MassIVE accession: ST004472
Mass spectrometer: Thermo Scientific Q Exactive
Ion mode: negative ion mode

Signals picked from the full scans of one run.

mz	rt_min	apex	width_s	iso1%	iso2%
316.117	13.84	1.9e5	7	-	-
116.889	13.84	1.2e5	33	-	-
85.999	13.84	1.2e5	102	-	-
194.820	13.84	8.7e4	16	-	-
156.998	13.84	7.0e4	94	-	-
268.041	13.84	5.6e4	13	-	-
242.080	13.84	5.2e4	6	-	-
159.993	13.84	4.7e4	13	-	-
189.013	13.86	4.2e5	13	-	-
231.060	13.86	4.1e5	10	8	-
159.970	13.86	1.8e5	14	-	-
203.023	13.86	1.7e5	31	-	-
285.001	13.86	1.5e5	20	14	-
234.958	13.86	1.2e5	20	-	-
284.919	13.86	1.1e5	18	-	-
141.960	13.86	8.1e4	13	-	-
144.028	13.86	7.5e4	11	-	-
355.978	13.86	6.1e4	50	-	-
262.024	13.86	6.1e4	17	-	-
267.057	13.86	5.4e4	13	-	-
201.906	13.86	4.6e4	16	-	-
116.972	13.86	4.1e4	18	-	-
302.037	13.86	3.7e4	13	-	-
186.038	13.89	3.5e5	14	6	-
320.047	13.89	3.0e5	40	-	-
104.001	13.89	1.7e5	13	-	-
214.049	13.89	1.3e5	6	-	-
458.192	13.89	1.1e5	10	-	-
208.020	13.89	9.6e4	13	-	-
202.003	13.89	6.9e4	14	-	-
279.000	13.89	6.9e4	39	-	-
174.934	13.89	6.0e4	16	-	-
243.953	13.89	5.5e4	10	-	-
253.042	13.89	4.7e4	11	-	-
327.079	13.89	4.4e4	11	-	-
188.018	13.89	4.1e4	10	-	-
204.970	13.89	3.8e4	23	-	-
237.953	13.91	3.5e5	18	11	-
356.977	13.91	7.2e4	17	-	-
415.141	13.91	7.2e4	17	-	-
273.883	13.93	4.2e5	10	8	-
196.902	13.93	3.4e5	20	-	-
314.930	13.93	3.4e5	18	-	-
203.960	13.93	1.7e5	14	-	-
196.904	13.93	1.7e5	20	-	-
229.009	13.93	6.3e4	148	-	-
223.984	13.96	2.0e5	6	-	-
274.880	13.96	1.1e5	14	-	-
343.934	13.96	7.1e4	11	-	-
260.873	13.96	6.7e4	4	-	-
88.988	13.98	3.2e5	14	-	-
456.808	13.98	8.9e4	8	-	-
528.950	13.98	6.0e4	6	-	-
352.824	13.98	5.9e4	6	-	-
171.910	13.98	5.3e4	10	-	-
98.924	13.98	5.0e4	7	-	-
316.834	13.98	3.7e4	8	-	-
282.961	13.98	3.7e4	7	-	-
261.835	14.00	3.7e5	7	-	-
336.859	14.00	3.4e5	10	-	-
143.915	14.00	3.4e5	14	-	-
195.927	14.00	3.1e5	7	-	-
314.877	14.00	2.8e5	7	-	-
257.845	14.00	2.6e5	7	-	-
198.881	14.00	2.1e5	7	-	-
79.957	14.00	2.1e5	8	-	-
118.942	14.00	2.0e5	11	-	-
178.963	14.00	1.9e5	11	-	-
276.842	14.00	1.7e5	7	-	-
175.937	14.00	1.6e5	7	-	-
330.842	14.00	1.5e5	7	-	-
254.894	14.00	1.5e5	6	-	-
198.883	14.00	1.4e5	7	-	-
218.905	14.00	1.3e5	10	-	-
180.883	14.00	1.2e5	7	-	-
176.917	14.00	1.2e5	6	-	-
292.895	14.00	1.1e5	7	-	-
254.949	14.00	1.0e5	10	-	-
156.927	14.00	9.8e4	7	-	-
492.879	14.00	8.5e4	7	-	-
178.950	14.00	7.0e4	8	-	-
176.933	14.00	6.7e4	7	-	-
434.826	14.00	6.3e4	6	-	-
318.149	14.00	5.3e4	11	-	-
450.791	14.00	5.2e4	6	-	-
412.844	14.00	5.2e4	6	-	-
98.987	14.00	5.2e4	7	-	-
338.854	14.00	4.1e4	7	-	-
133.014	14.03	1.6e5	17	-	-
274.863	14.03	9.2e4	7	-	-
134.845	14.03	7.2e4	34	-	-
117.056	14.03	6.1e4	142	-	-
176.941	14.03	5.0e4	6	-	-
187.905	14.03	4.4e4	13	-	-
451.116	14.05	2.8e5	11	-	-
320.827	14.05	2.1e5	7	-	-
166.014	14.05	2.0e5	17	-	-
116.969	14.05	1.6e5	20	-	-
317.828	14.05	1.5e5	6	-	-
238.891	14.05	1.4e5	11	-	-
318.827	14.05	1.4e5	6	36	-
254.911	14.05	1.4e5	8	-	-
314.829	14.05	1.2e5	6	-	-
134.945	14.05	9.0e4	14	-	-
122.025	14.05	8.9e4	30	-	-
316.827	14.05	7.2e4	7	-	-
322.829	14.05	7.0e4	6	-	-
96.953	14.05	6.3e4	8	-	-
272.921	14.05	5.4e4	8	-	-
409.001	14.05	4.8e4	7	-	-
450.113	14.05	4.5e4	7	-	-
217.854	14.08	3.1e5	6	-	-
312.855	14.08	1.9e5	6	-	-
292.837	14.08	1.3e5	10	15	-
214.859	14.08	1.3e5	6	-	-
310.855	14.08	1.1e5	6	-	-
309.856	14.08	1.1e5	6	-	-
200.945	14.08	1.0e5	13	-	-
159.893	14.08	9.1e4	10	-	-
372.808	14.08	8.4e4	6	-	-
396.804	14.08	8.3e4	7	-	-
227.830	14.08	7.9e4	10	-	-
336.878	14.08	7.1e4	10	-	-
178.844	14.08	6.2e4	10	-	-
340.065	14.08	5.8e4	6	-	-
218.942	14.10	3.3e5	9	-	-
238.870	14.10	2.9e5	7	-	-
234.872	14.10	2.7e5	7	-	-
237.871	14.10	2.7e5	7	-	-
196.904	14.10	2.7e5	7	-	-
274.879	14.10	2.3e5	6	-	-
285.001	14.10	1.8e5	9	-	-
234.958	14.10	1.7e5	7	-	-
239.871	14.10	1.7e5	7	-	-
242.873	14.10	1.6e5	7	-	-
176.895	14.10	1.5e5	7	-	-
350.860	14.10	1.5e5	6	-	-
284.919	14.10	1.5e5	7	-	-
270.889	14.10	1.3e5	6	-	-
193.911	14.10	9.6e4	48	-	-
177.903	14.10	8.1e4	7	-	-
138.890	14.10	7.6e4	20	-	-
316.890	14.10	6.9e4	13	-	-
181.938	14.10	6.6e4	6	-	-
218.852	14.10	6.5e4	10	-	-
356.977	14.10	6.3e4	7	-	-
219.942	14.10	5.8e4	6	-	-
132.030	14.10	5.5e4	10	-	-
204.904	14.10	5.5e4	16	-	-
393.101	14.10	5.0e4	6	-	-
162.914	14.10	4.9e4	6	-	-
173.009	14.10	4.4e4	9	-	-
118.927	14.12	4.0e5	30	-	-
278.000	14.12	3.0e5	7	-	-
162.893	14.12	2.6e5	14	-	-
132.923	14.12	2.6e5	13	-	-
248.072	14.12	1.9e5	7	-	-
217.976	14.12	1.8e5	6	-	-
156.895	14.12	1.7e5	11	-	-
159.894	14.12	1.7e5	11	-	-
160.892	14.12	1.6e5	14	-	-
159.970	14.12	1.5e5	6	-	-
100.933	14.12	1.3e5	7	-	-
416.145	14.12	1.3e5	6	-	-
173.986	14.12	1.3e5	6	-	-
203.960	14.12	1.2e5	6	-	-
100.926	14.12	1.1e5	28	-	-
158.893	14.12	9.8e4	13	-	-
155.976	14.12	9.7e4	6	-	-
164.895	14.12	9.0e4	17	-	-
161.894	14.12	8.3e4	16	-	-
113.926	14.12	7.4e4	9	-	-
315.930	14.12	7.2e4	9	-	-
97.931	14.12	6.6e4	31	-	-
232.883	14.12	6.1e4	11	-	-
141.960	14.12	5.7e4	6	-	-
198.905	14.12	3.7e4	21	-	-
146.966	14.15	2.8e5	6	-	-
320.047	14.15	8.0e4	6	-	-
292.016	14.15	5.5e4	6	-	-
150.889	14.15	3.7e4	30	-	-
221.053	14.15	3.7e4	6	-	-
242.052	14.17	3.4e5	6	-	-
286.177	14.17	2.7e5	10	13	-
189.013	14.17	1.8e5	6	-	-
215.033	14.17	1.3e5	6	-	-
158.993	14.17	9.4e4	7	-	-
159.023	14.17	7.9e4	16	-	-
245.075	14.17	7.1e4	9	-	-
203.028	14.17	6.4e4	9	-	-
231.060	14.17	6.3e4	7	-	-
221.031	14.17	3.7e4	6	-	-
161.045	14.19	3.1e5	7	-	-
290.119	14.19	2.2e5	7	-	-
304.134	14.19	1.8e5	7	-	-
104.069	14.19	9.3e4	10	-	-
118.092	14.19	6.8e4	6	-	-
359.125	14.19	5.8e4	13	-	-
125.024	14.19	5.3e4	9	-	-
141.071	14.19	4.7e4	11	-	-
77.015	14.24	1.6e5	10	-	-
261.049	14.24	1.5e5	16	-	-
275.065	14.24	5.3e4	10	-	-
194.937	14.24	4.9e4	18	-	-
277.033	14.24	4.9e4	7	-	-
99.971	14.24	4.4e4	20	-	-
96.976	14.27	2.7e5	47	-	-
198.897	14.27	1.3e5	18	-	-
247.034	14.27	1.3e5	16	-	-
200.893	14.27	4.3e4	11	-	-
407.089	14.29	8.0e4	16	-	-
204.010	14.29	5.2e4	16	-	-
336.817	14.29	4.8e4	31	-	-
214.905	14.29	4.7e4	20	-	-
276.874	14.29	4.0e4	14	-	-
132.946	14.31	2.5e5	18	-	-
451.126	14.31	2.5e5	11	-	-
412.167	14.31	1.6e5	11	-	-
458.192	14.31	1.5e5	13	-	-
159.939	14.31	1.5e5	14	-	-
472.207	14.31	1.1e5	13	-	-
314.980	14.31	8.8e4	16	-	-
97.977	14.31	5.9e4	13	-	-
396.857	14.31	5.3e4	16	-	-
160.001	14.31	4.9e4	29	-	-
494.815	14.31	4.8e4	16	-	-
510.143	14.31	4.4e4	10	-	-
272.969	14.31	4.0e4	21	-	-
436.773	14.31	3.9e4	29	-	-
298.861	14.31	3.8e4	21	-	-
192.957	14.34	2.8e5	23	-	-
511.147	14.34	2.6e5	11	-	-
296.882	14.34	2.3e5	16	-	-
352.146	14.34	1.8e5	10	-	-
229.093	14.34	9.2e4	13	-	-
172.001	14.34	8.7e4	17	-	-
134.943	14.34	8.3e4	18	-	-
336.836	14.34	6.4e4	23	-	-
337.945	14.34	6.3e4	8	-	-
434.794	14.34	5.9e4	26	-	-
549.103	14.34	5.8e4	9	-	-
239.968	14.34	5.6e4	16	-	-
298.880	14.34	5.3e4	17	-	-
299.989	14.34	4.8e4	13	-	-
450.122	14.34	4.4e4	9	-	-
292.828	14.34	4.0e4	31	-	-
236.861	14.36	4.2e5	29	-	-
216.028	14.36	3.8e5	18	-	-
450.922	14.36	3.4e5	10	10	34
256.947	14.36	3.2e5	14	-	-
350.869	14.36	2.4e5	13	-	-
490.857	14.36	2.3e5	10	-	-
452.901	14.36	2.2e5	10	-	-
174.934	14.36	2.0e5	17	-	-
354.924	14.36	1.9e5	11	-	-
492.836	14.36	1.1e5	11	-	-
159.965	14.36	9.8e4	30	-	-
588.834	14.36	9.8e4	10	-	-
609.124	14.36	8.5e4	10	-	-
492.854	14.36	8.4e4	10	-	-
388.912	14.36	7.1e4	13	-	-
116.978	14.36	7.1e4	21	-	-
590.813	14.36	6.0e4	10	-	-
299.002	14.36	5.9e4	18	-	-
328.890	14.36	5.9e4	14	-	-
335.139	14.36	5.9e4	11	-	-
396.838	14.36	5.6e4	17	-	-
548.898	14.36	5.2e4	7	-	-
552.875	14.36	5.1e4	7	-	-
356.922	14.36	4.9e4	8	-	-
592.792	14.36	4.8e4	10	-	-
590.831	14.36	4.7e4	7	-	-
686.810	14.36	4.5e4	8	-	-
508.886	14.36	4.5e4	7	-	-
648.854	14.36	4.2e4	8	-	-
253.984	14.36	4.1e4	11	-	-
434.813	14.36	3.9e4	13	-	-
314.005	14.36	3.9e4	16	-	-
356.941	14.36	3.8e4	6	-	-
172.985	14.36	3.8e4	14	-	-
334.838	14.38	2.5e5	20	-	-
394.859	14.38	1.9e5	13	-	-
374.949	14.38	1.3e5	14	-	-
506.888	14.38	1.2e5	10	-	-
143.970	14.38	9.9e4	17	-	-
160.968	14.38	9.7e4	16	-	-
550.878	14.38	9.4e4	10	-	-
238.859	14.38	9.4e4	27	-	-
432.815	14.38	9.3e4	14	-	-
336.971	14.38	8.4e4	14	-	-
448.846	14.38	8.1e4	11	-	-
280.043	14.38	6.9e4	24	-	-
203.991	14.38	6.4e4	33	-	-
454.899	14.38	6.2e4	10	-	-
139.975	14.38	6.0e4	23	-	-
128.045	14.38	5.5e4	132	-	-
230.913	14.38	5.2e4	20	-	-
356.903	14.38	4.6e4	10	-	-
258.945	14.38	4.1e4	14	-	-
376.906	14.38	3.9e4	13	-	-
290.935	14.41	1.0e5	18	-	-
120.012	14.41	6.9e4	33	-	-
106.041	14.41	6.5e4	20	-	-
196.926	14.41	5.3e4	23	-	-
95.986	14.41	5.0e4	31	-	-
494.834	14.41	4.4e4	14	-	-
77.015	14.43	1.3e5	11	-	-
216.994	14.45	7.1e4	24	-	-
219.002	14.50	1.3e5	34	-	-
116.959	14.53	1.7e5	33	-	-
155.065	14.53	4.4e4	10	-	-
140.964	14.53	4.2e4	17	-	-
204.987	14.55	1.9e5	36	-	-
160.949	14.57	2.8e5	31	-	-
117.955	14.57	5.2e4	27	-	-
145.098	14.57	4.8e4	115	-	-
157.005	14.60	5.9e4	19	-	-
155.065	14.60	5.9e4	6	-	-
96.977	14.65	7.0e4	29	-	-
96.969	14.67	8.5e4	30	-	-
161.944	14.67	6.4e4	23	-	-
162.940	14.69	2.2e5	16	-	-
95.980	14.69	1.1e5	30	-	-
93.046	14.69	4.0e4	24	-	-
132.900	14.69	3.8e4	17	-	-
76.970	14.72	1.9e5	33	-	-
236.918	14.72	1.0e5	9	-	-
220.887	14.72	9.8e4	13	-	-
318.864	14.72	6.7e4	9	-	-
156.005	14.72	5.9e4	34	-	-
334.895	14.72	3.7e4	33	-	-
136.891	14.74	2.4e5	19	-	-
77.015	14.74	1.4e5	23	-	-
189.013	14.74	1.4e5	11	-	-
278.929	14.74	1.0e5	10	-	-
135.895	14.74	8.5e4	17	-	-
203.028	14.74	8.0e4	10	-	-
248.072	14.74	4.2e4	14	-	-
157.053	14.77	1.9e5	13	-	-
204.913	14.77	6.6e4	7	-	-
270.003	14.77	6.4e4	20	-	-
360.932	14.77	5.5e4	6	-	-
336.971	14.77	5.1e4	8	-	-
157.023	14.77	5.0e4	27	-	-
318.921	14.77	4.9e4	6	-	-
239.040	14.77	4.8e4	9	-	-
144.027	14.77	3.8e4	7	-	-
196.983	14.79	1.9e5	10	-	-
220.944	14.79	1.9e5	8	-	-
100.985	14.79	1.5e5	10	-	-
144.975	14.79	1.3e5	8	-	-
294.960	14.79	5.0e4	6	-	-
262.955	14.81	4.3e5	8	-	-
99.926	14.81	3.0e5	8	-	-
195.906	14.81	1.9e5	7	-	-
159.939	14.81	1.6e5	4	-	-
302.947	14.81	1.3e5	7	-	-
162.960	14.81	8.8e4	7	-	-
156.944	14.81	6.7e4	6	-	-
106.041	14.81	6.5e4	21	-	-
310.935	14.81	5.8e4	7	-	-
300.991	14.81	4.8e4	6	-	-
134.973	14.81	3.9e4	6	-	-
278.986	14.84	4.2e5	11	-	-
344.958	14.84	3.4e5	8	-	-
101.981	14.84	2.7e5	6	-	-
232.979	14.84	2.3e5	6	-	-
270.942	14.84	1.9e5	10	-	-
235.953	14.84	1.9e5	4	-	-
232.924	14.84	1.6e5	7	-	-
278.000	14.84	1.4e5	4	-	-
258.986	14.84	1.2e5	13	-	-
98.975	14.84	1.1e5	19	-	-
173.957	14.84	1.1e5	4	-	-
197.994	14.84	7.2e4	7	-	-
155.947	14.84	7.2e4	6	-	-
384.951	14.84	6.8e4	7	-	-
294.000	14.84	6.7e4	4	-	-
167.071	14.84	4.7e4	4	-	-
293.016	14.84	4.7e4	8	-	-
474.941	14.84	3.9e4	7	-	-
224.165	14.86	3.7e5	15	16	-
426.961	14.86	2.2e5	12	-	-
434.948	14.86	2.1e5	8	-	-
352.945	14.86	2.1e5	8	-	-
313.171	14.86	1.4e5	15	-	-
168.066	14.86	8.4e4	6	-	-
156.028	14.86	7.5e4	12	-	-
257.015	14.86	6.9e4	8	-	-
556.944	14.86	6.6e4	7	-	-
101.010	14.86	6.2e4	15	-	-
442.992	14.88	3.6e5	14	-	-
166.983	14.88	3.3e5	12	-	-
508.964	14.88	2.3e5	13	-	-
224.999	14.88	1.7e5	16	-	-
245.097	14.88	1.4e5	7	-	-
181.087	14.88	1.4e5	13	-	-
227.005	14.88	1.3e5	8	-	-
235.181	14.88	1.2e5	8	-	-
395.174	14.88	1.2e5	12	-	-
